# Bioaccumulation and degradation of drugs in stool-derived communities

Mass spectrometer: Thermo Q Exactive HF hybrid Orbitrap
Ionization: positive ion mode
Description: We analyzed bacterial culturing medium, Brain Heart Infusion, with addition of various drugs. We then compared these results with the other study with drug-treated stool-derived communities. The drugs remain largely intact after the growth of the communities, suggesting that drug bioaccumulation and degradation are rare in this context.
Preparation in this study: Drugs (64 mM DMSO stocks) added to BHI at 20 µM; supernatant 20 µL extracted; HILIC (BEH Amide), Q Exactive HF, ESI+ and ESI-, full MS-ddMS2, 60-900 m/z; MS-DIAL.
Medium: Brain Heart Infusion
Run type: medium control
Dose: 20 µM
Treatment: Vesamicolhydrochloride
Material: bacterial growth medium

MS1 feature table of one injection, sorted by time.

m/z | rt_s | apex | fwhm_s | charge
334.161 | 166 | 4.8e6 | 3 | 1
465.166 | 166 | 4.5e6 | 2 | 1
368.230 | 166 | 2.9e6 | 2 | 1
253.093 | 166 | 2.7e6 | 2 | -
375.188 | 166 | 2.6e6 | 6 | -
233.150 | 166 | 2.4e6 | 2 | -
422.250 | 166 | 2.0e6 | 2 | -
557.366 | 166 | 1.7e6 | 2 | 1
653.363 | 166 | 1.5e6 | 2 | 1
357.189 | 166 | 1.4e6 | 3 | -
446.225 | 166 | 1.3e6 | 3 | -
432.209 | 166 | 1.3e6 | 2 | -
304.162 | 166 | 1.3e6 | 2 | -
287.117 | 166 | 1.2e6 | 2 | -
188.035 | 166 | 1.1e6 | 2 | -
218.114 | 166 | 8.7e5 | 4 | -
499.259 | 166 | 7.8e5 | 2 | 2
193.132 | 166 | 7.6e5 | 5 | -
454.194 | 166 | 6.7e5 | 2 | -
718.362 | 166 | 6.3e5 | 2 | -
410.159 | 166 | 6.3e5 | 3 | -
167.053 | 166 | 6.1e5 | 2 | -
254.648 | 166 | 6.0e5 | 2 | -
601.319 | 166 | 5.6e5 | 2 | -
557.293 | 166 | 4.3e5 | 5 | -
274.177 | 166 | 4.2e5 | 3 | -
647.325 | 166 | 3.9e5 | 2 | -
149.027 | 166 | 4.0e6 | 2 | -
383.204 | 166 | 1.9e6 | 3 | -
722.318 | 166 | 1.4e6 | 4 | 1
180.087 | 166 | 1.0e6 | 5 | -
170.165 | 166 | 9.2e5 | 2 | -
334.144 | 166 | 7.9e5 | 2 | -
129.139 | 166 | 4.2e5 | 2 | -
214.119 | 166 | 3.8e5 | 2 | -
287.172 | 166 | 3.5e5 | 2 | -
230.186 | 167 | 4.4e6 | 2 | 1
340.198 | 167 | 3.9e6 | 3 | 1
376.172 | 167 | 2.9e6 | 5 | -
364.162 | 167 | 2.1e6 | 2 | -
231.098 | 167 | 1.8e6 | 3 | -
274.092 | 167 | 1.8e6 | 8 | -
502.252 | 167 | 1.2e6 | 3 | -
303.146 | 167 | 1.0e6 | 2 | -
136.062 | 167 | 6.4e5 | 4 | -
409.182 | 167 | 4.5e5 | 4 | -
411.235 | 167 | 4.1e5 | 3 | -
184.073 | 167 | 4.0e6 | 2 | -
389.203 | 167 | 2.5e6 | 3 | -
198.124 | 167 | 2.0e6 | 2 | -
259.276 | 167 | 1.6e6 | 3 | -
423.261 | 167 | 1.4e6 | 2 | -
64.778 | 167 | 1.4e6 | 2 | -
328.694 | 167 | 1.4e6 | 3 | -
256.953 | 167 | 1.3e6 | 3 | -
361.198 | 167 | 1.3e6 | 2 | -
693.250 | 167 | 1.3e6 | 2 | -
265.085 | 167 | 1.2e6 | 3 | -
327.166 | 167 | 1.1e6 | 6 | -
64.779 | 167 | 1.0e6 | 2 | -
333.166 | 167 | 9.5e5 | 2 | -
502.217 | 167 | 8.7e5 | 2 | -
467.262 | 167 | 8.7e5 | 4 | -
433.193 | 167 | 8.2e5 | 4 | -
424.219 | 167 | 7.3e5 | 3 | -
431.232 | 167 | 6.6e5 | 2 | -
494.300 | 167 | 6.1e5 | 2 | -
253.130 | 167 | 6.1e5 | 4 | -
523.226 | 167 | 5.8e5 | 2 | -
476.235 | 167 | 4.4e5 | 6 | -
656.381 | 167 | 3.1e6 | 2 | 1
263.106 | 167 | 2.9e6 | 2 | -
545.308 | 167 | 2.7e6 | 2 | 1
519.230 | 167 | 2.4e6 | 2 | -
125.000 | 167 | 2.0e6 | 2 | -
612.301 | 167 | 1.2e6 | 1 | -
329.195 | 167 | 1.1e6 | 2 | -
649.863 | 167 | 1.0e6 | 1 | 2
98.985 | 167 | 6.1e5 | 2 | -
313.143 | 167 | 5.6e5 | 11 | -
449.224 | 167 | 5.3e5 | 3 | -
390.752 | 167 | 4.3e5 | 3 | -
477.220 | 168 | 2.3e6 | 2 | -
329.182 | 168 | 1.9e6 | 3 | -
252.171 | 168 | 1.8e6 | 3 | -
551.286 | 168 | 1.6e6 | 2 | -
317.182 | 168 | 1.5e6 | 1 | -
440.226 | 168 | 1.3e6 | 1 | -
303.155 | 168 | 7.8e5 | 2 | -
573.288 | 168 | 7.3e5 | 3 | -
316.163 | 168 | 6.8e5 | 2 | -
836.929 | 168 | 5.5e5 | 1 | -
202.123 | 168 | 5.4e5 | 12 | -
293.190 | 168 | 5.0e5 | 2 | -
109.069 | 168 | 3.6e6 | 2 | -
333.192 | 168 | 3.1e6 | 2 | 1
325.043 | 168 | 1.8e6 | 2 | -
83.061 | 168 | 1.3e6 | 2 | -
61.032 | 168 | 1.1e6 | 2 | -
780.498 | 168 | 9.9e5 | 3 | -
608.296 | 168 | 9.9e5 | 1 | -
598.393 | 168 | 9.6e5 | 1 | -
423.235 | 168 | 8.9e5 | 5 | -
292.150 | 168 | 8.8e5 | 4 | -
61.033 | 168 | 8.7e5 | 2 | -
239.139 | 168 | 8.4e5 | 4 | -
408.198 | 168 | 8.3e5 | 5 | -
226.155 | 168 | 8.0e5 | 3 | -
342.070 | 168 | 7.9e5 | 2 | -
457.240 | 168 | 7.9e5 | 3 | -
338.183 | 168 | 7.0e5 | 3 | -
430.277 | 168 | 6.4e5 | 6 | -
660.320 | 168 | 6.4e5 | 2 | -
442.278 | 168 | 6.3e5 | 7 | -
488.308 | 168 | 6.2e5 | 6 | -
302.521 | 168 | 5.9e5 | 6 | -
409.244 | 168 | 5.9e5 | 2 | -
245.126 | 168 | 5.7e5 | 3 | -
65.050 | 168 | 5.4e5 | 4 | -
248.113 | 168 | 4.6e5 | 5 | -
362.156 | 168 | 2.7e6 | 3 | -
431.214 | 168 | 2.1e6 | 3 | -
428.287 | 168 | 2.0e6 | 3 | 1
302.135 | 168 | 1.9e6 | 2 | -
588.299 | 168 | 1.8e6 | 2 | 1
192.087 | 168 | 1.7e6 | 3 | -
274.140 | 168 | 1.5e6 | 3 | -
436.240 | 168 | 1.5e6 | 2 | -
390.198 | 168 | 1.4e6 | 2 | -
391.183 | 168 | 8.6e5 | 4 | -
606.262 | 168 | 8.1e5 | 2 | -
460.313 | 168 | 7.9e5 | 4 | -
98.024 | 168 | 7.6e5 | 2 | -
72.050 | 168 | 6.7e5 | 5 | -
72.051 | 168 | 4.7e5 | 4 | -
63.203 | 168 | 4.5e5 | 2 | -
63.259 | 168 | 3.6e5 | 1 | -
116.034 | 169 | 4.5e6 | 2 | -
385.129 | 169 | 3.0e6 | 2 | -
319.140 | 169 | 2.5e6 | 2 | -
453.246 | 169 | 1.8e6 | 3 | -
199.083 | 169 | 1.4e6 | 2 | -
398.204 | 169 | 1.2e6 | 2 | -
387.199 | 169 | 1.2e6 | 2 | -
531.277 | 169 | 1.1e6 | 3 | -
227.103 | 169 | 1.1e6 | 3 | -
134.058 | 169 | 1.0e6 | 2 | -
65.049 | 169 | 7.8e5 | 4 | -
150.076 | 169 | 7.2e5 | 2 | -
74.024 | 169 | 7.0e5 | 2 | -
155.043 | 169 | 6.8e5 | 2 | -
486.233 | 169 | 5.9e5 | 2 | -
70.029 | 169 | 5.7e5 | 3 | -
367.172 | 169 | 5.1e5 | 2 | -
337.160 | 169 | 4.7e5 | 2 | -
499.325 | 169 | 4.0e5 | 3 | -
243.170 | 169 | 3.8e5 | 2 | -
619.362 | 169 | 3.4e5 | 2 | -
631.323 | 169 | 4.4e6 | 2 | 1
389.251 | 169 | 3.1e6 | 3 | 1
151.079 | 169 | 2.9e6 | 2 | -
201.087 | 169 | 2.6e6 | 2 | -
620.278 | 169 | 2.3e6 | 2 | 1
275.125 | 169 | 1.8e6 | 2 | -
343.173 | 169 | 1.6e6 | 2 | -
149.058 | 169 | 1.6e6 | 2 | -
248.124 | 169 | 1.4e6 | 3 | -
162.076 | 169 | 1.3e6 | 4 | -
393.225 | 169 | 1.1e6 | 2 | -
289.151 | 169 | 9.7e5 | 4 | -
370.209 | 169 | 9.5e5 | 7 | -
85.029 | 169 | 7.6e5 | 2 | -
131.034 | 169 | 7.2e5 | 2 | -
599.857 | 169 | 7.0e5 | 2 | -
264.108 | 169 | 6.9e5 | 5 | -
509.272 | 169 | 6.5e5 | 2 | -
448.183 | 169 | 5.9e5 | 2 | -
241.658 | 169 | 5.8e5 | 3 | -
483.257 | 169 | 5.3e5 | 2 | -
545.257 | 169 | 5.3e5 | 2 | -
325.703 | 169 | 4.0e5 | 2 | -
359.240 | 170 | 4.4e6 | 5 | 1
188.176 | 170 | 4.1e6 | 2 | -
238.155 | 170 | 2.9e6 | 2 | 1
566.293 | 170 | 2.4e6 | 2 | 1
118.065 | 170 | 1.9e6 | 24 | -
678.321 | 170 | 1.9e6 | 3 | 1
283.650 | 170 | 1.8e6 | 2 | 2
402.272 | 170 | 1.4e6 | 3 | -
408.234 | 170 | 1.2e6 | 2 | -
419.178 | 170 | 1.1e6 | 2 | -
189.087 | 170 | 9.9e5 | 2 | -
371.240 | 170 | 9.8e5 | 2 | -
218.186 | 170 | 9.6e5 | 2 | -
186.124 | 170 | 8.8e5 | 2 | -
388.219 | 170 | 7.1e5 | 3 | -
412.219 | 170 | 6.9e5 | 2 | -
417.198 | 170 | 5.8e5 | 4 | -
171.149 | 170 | 5.3e5 | 11 | -
446.298 | 170 | 5.2e5 | 2 | -
422.240 | 170 | 5.1e5 | 2 | -
494.273 | 170 | 4.5e5 | 4 | -
113.071 | 170 | 4.3e5 | 2 | -
374.156 | 170 | 3.7e5 | 2 | -
203.139 | 170 | 3.8e6 | 2 | -
301.151 | 170 | 3.7e6 | 2 | -
282.118 | 170 | 3.4e6 | 4 | 1
364.154 | 170 | 1.9e6 | 2 | -
131.129 | 170 | 1.9e6 | 2 | -
373.256 | 170 | 1.5e6 | 3 | -
379.209 | 170 | 1.4e6 | 3 | 1
447.228 | 170 | 1.3e6 | 2 | 2
359.193 | 170 | 1.1e6 | 2 | -
178.090 | 170 | 1.1e6 | 4 | -
354.214 | 170 | 9.7e5 | 2 | -
228.171 | 170 | 7.1e5 | 3 | -
458.298 | 170 | 4.8e5 | 5 | -
232.120 | 170 | 4.3e5 | 6 | -
529.274 | 170 | 4.1e5 | 2 | -
326.183 | 170 | 4.3e6 | 3 | 1
454.303 | 170 | 3.1e6 | 3 | 1
204.098 | 170 | 2.9e6 | 2 | -
458.224 | 170 | 2.0e6 | 3 | -
212.139 | 170 | 1.7e6 | 2 | -
198.053 | 170 | 1.5e6 | 2 | -
227.655 | 170 | 1.5e6 | 3 | 2
415.194 | 170 | 1.4e6 | 2 | -
312.167 | 170 | 1.1e6 | 2 | -
254.150 | 170 | 7.0e5 | 3 | -
365.218 | 170 | 6.9e5 | 6 | -
99.304 | 170 | 6.0e5 | 2 | -
404.232 | 170 | 5.5e5 | 3 | -
189.124 | 170 | 4.7e5 | 5 | -
360.225 | 170 | 4.4e5 | 4 | -
99.305 | 170 | 3.6e5 | 2 | -
264.169 | 170 | 3.5e5 | 4 | -
552.230 | 171 | 4.7e6 | 2 | 1
170.092 | 171 | 4.0e6 | 2 | -
723.365 | 171 | 2.7e6 | 2 | 3
713.420 | 171 | 2.5e6 | 2 | 1
274.213 | 171 | 2.5e6 | 2 | 1
315.166 | 171 | 2.2e6 | 2 | -
511.251 | 171 | 1.4e6 | 3 | -
343.234 | 171 | 1.4e6 | 5 | -
211.108 | 171 | 1.4e6 | 2 | -
319.150 | 171 | 9.3e5 | 2 | -
533.267 | 171 | 8.2e5 | 2 | 2
374.204 | 171 | 7.6e5 | 2 | -
164.129 | 171 | 7.3e5 | 2 | -
137.610 | 171 | 6.2e5 | 2 | -
260.161 | 171 | 5.5e5 | 3 | -
649.864 | 171 | 5.3e5 | 2 | 2
268.166 | 171 | 4.7e5 | 4 | -
131.336 | 171 | 4.5e5 | 3 | -
272.197 | 171 | 4.2e5 | 4 | -
355.714 | 171 | 4.1e5 | 2 | -
334.161 | 171 | 4.2e6 | 2 | 1
290.135 | 171 | 3.8e6 | 2 | 1
644.308 | 171 | 3.8e6 | 2 | 1
341.219 | 171 | 2.5e6 | 3 | 1
213.171 | 171 | 1.4e6 | 2 | -
502.299 | 171 | 1.2e6 | 3 | -
519.293 | 171 | 1.1e6 | 2 | -
351.203 | 171 | 1.0e6 | 3 | -
428.214 | 171 | 9.6e5 | 4 | -
131.333 | 171 | 6.7e5 | 3 | -
157.134 | 171 | 6.2e5 | 2 | -
427.230 | 171 | 6.0e5 | 5 | -
372.188 | 171 | 5.7e5 | 5 | -
460.234 | 171 | 5.0e5 | 2 | -
252.108 | 172 | 4.1e6 | 6 | 1
463.204 | 172 | 2.1e6 | 3 | -
387.187 | 172 | 1.9e6 | 2 | -
348.071 | 172 | 1.6e6 | 2 | -
443.218 | 172 | 1.5e6 | 2 | 2
278.135 | 172 | 1.3e6 | 3 | -
365.106 | 172 | 1.2e6 | 2 | -
450.257 | 172 | 1.1e6 | 3 | -
409.220 | 172 | 1.0e6 | 3 | -
679.685 | 172 | 7.9e5 | 2 | 3
287.117 | 172 | 7.8e5 | 2 | -
385.220 | 172 | 7.5e5 | 2 | -
288.228 | 172 | 7.2e5 | 2 | -
409.244 | 172 | 6.3e5 | 3 | -
325.113 | 172 | 6.3e5 | 2 | -
488.283 | 172 | 6.3e5 | 2 | -
434.225 | 172 | 5.9e5 | 3 | -
507.269 | 172 | 5.4e5 | 2 | -
596.377 | 172 | 5.4e5 | 2 | -
529.335 | 172 | 5.1e5 | 2 | -
103.123 | 172 | 4.8e5 | 2 | -
251.653 | 172 | 4.7e5 | 2 | -
423.223 | 172 | 4.3e5 | 3 | -
757.375 | 172 | 4.3e5 | 2 | -
369.729 | 172 | 3.9e5 | 2 | -
452.250 | 172 | 3.5e5 | 4 | -
416.214 | 172 | 2.6e6 | 2 | 1
600.299 | 172 | 2.4e6 | 2 | 1
428.262 | 172 | 2.2e6 | 2 | 1
442.748 | 172 | 2.1e6 | 2 | 2
234.097 | 172 | 2.0e6 | 5 | -
724.316 | 172 | 1.4e6 | 2 | -
559.273 | 172 | 1.0e6 | 3 | -
381.213 | 172 | 9.3e5 | 4 | -
300.167 | 172 | 8.6e5 | 2 | -
403.183 | 172 | 7.7e5 | 4 | -
358.172 | 172 | 7.3e5 | 4 | -
214.634 | 172 | 6.7e5 | 3 | -
318.130 | 172 | 6.7e5 | 5 | -
485.235 | 172 | 6.5e5 | 2 | -
432.282 | 172 | 4.8e5 | 4 | -
515.319 | 172 | 4.7e5 | 2 | -
332.146 | 172 | 3.5e5 | 4 | -
405.198 | 172 | 3.9e6 | 3 | 1
414.271 | 172 | 3.5e6 | 2 | 1
443.743 | 172 | 3.2e6 | 2 | 2
375.236 | 172 | 3.1e6 | 3 | 1
373.245 | 172 | 2.8e6 | 3 | -
661.331 | 172 | 2.4e6 | 2 | 3
294.167 | 172 | 2.3e6 | 2 | -
187.126 | 172 | 1.8e6 | 3 | -
418.266 | 172 | 1.6e6 | 3 | 1
398.204 | 172 | 1.4e6 | 2 | -
267.101 | 172 | 1.2e6 | 2 | -
384.188 | 172 | 1.1e6 | 4 | -
444.282 | 172 | 9.8e5 | 5 | -
465.202 | 172 | 7.6e5 | 2 | -
174.160 | 172 | 7.3e5 | 3 | -
352.727 | 172 | 5.3e5 | 2 | -
414.211 | 172 | 5.3e5 | 2 | -
421.193 | 172 | 4.3e5 | 3 | -
377.198 | 172 | 3.4e5 | 2 | -
486.293 | 172 | 3.4e5 | 3 | -
185.129 | 173 | 3.9e6 | 2 | 2
357.250 | 173 | 3.8e6 | 2 | 1
179.129 | 173 | 3.8e6 | 2 | 2
369.250 | 173 | 3.7e6 | 2 | 1
375.224 | 173 | 3.1e6 | 7 | -
360.688 | 173 | 2.5e6 | 2 | 2
400.256 | 173 | 1.5e6 | 2 | -
435.209 | 173 | 1.3e6 | 2 | -
617.651 | 173 | 1.3e6 | 3 | 3
425.725 | 173 | 1.2e6 | 2 | -
111.559 | 173 | 1.2e6 | 2 | -
198.087 | 173 | 1.1e6 | 3 | -
147.587 | 173 | 1.1e6 | 3 | -
111.562 | 173 | 8.9e5 | 2 | -
224.623 | 173 | 8.7e5 | 2 | -
474.268 | 173 | 6.2e5 | 4 | -
313.697 | 173 | 6.2e5 | 2 | -
626.387 | 173 | 6.1e5 | 2 | -
460.276 | 173 | 5.9e5 | 3 | -
325.043 | 173 | 5.9e5 | 2 | -
68.546 | 173 | 5.1e5 | 2 | -
318.203 | 173 | 5.1e5 | 4 | -
612.372 | 173 | 5.0e5 | 2 | -
247.178 | 173 | 5.0e5 | 2 | -
499.299 | 173 | 4.2e5 | 3 | -
373.183 | 173 | 4.1e5 | 3 | -
297.192 | 173 | 3.8e5 | 2 | -
231.170 | 173 | 3.5e5 | 7 | -
549.304 | 173 | 3.3e6 | 2 | 1
416.262 | 173 | 1.5e6 | 3 | -
546.241 | 173 | 1.4e6 | 2 | 1
589.284 | 173 | 9.5e5 | 3 | -
225.124 | 173 | 9.5e5 | 3 | -
521.277 | 173 | 7.8e5 | 2 | -
547.291 | 173 | 6.8e5 | 3 | -
61.545 | 173 | 6.1e5 | 2 | -
318.677 | 173 | 5.4e5 | 2 | -
224.140 | 173 | 5.4e5 | 2 | -
61.546 | 173 | 4.2e5 | 3 | -
229.155 | 173 | 4.2e5 | 3 | -
250.166 | 173 | 3.9e5 | 2 | -
355.234 | 173 | 3.5e5 | 2 | -
205.082 | 174 | 4.6e6 | 4 | 1
679.353 | 174 | 4.3e6 | 2 | 1
338.183 | 174 | 4.2e6 | 2 | 1
331.209 | 174 | 3.8e6 | 2 | 1
189.135 | 174 | 3.4e6 | 2 | -
382.686 | 174 | 2.9e6 | 2 | 2
402.246 | 174 | 2.6e6 | 3 | 1
180.087 | 174 | 2.5e6 | 2 | -
348.141 | 174 | 2.4e6 | 2 | -
275.155 | 174 | 2.2e6 | 2 | 2
422.251 | 174 | 2.1e6 | 3 | 1
345.177 | 174 | 2.0e6 | 2 | -
374.240 | 174 | 1.9e6 | 5 | -
472.290 | 174 | 1.7e6 | 2 | -
388.256 | 174 | 1.6e6 | 6 | -
312.167 | 174 | 1.4e6 | 2 | -
490.215 | 174 | 1.3e6 | 3 | 1
413.763 | 174 | 1.2e6 | 2 | -
462.220 | 174 | 1.2e6 | 2 | -
188.139 | 174 | 9.6e5 | 2 | -
802.446 | 174 | 8.9e5 | 2 | -
412.219 | 174 | 8.9e5 | 3 | -
455.225 | 174 | 8.5e5 | 4 | 1
386.204 | 174 | 8.3e5 | 3 | -
489.277 | 174 | 7.7e5 | 2 | 2
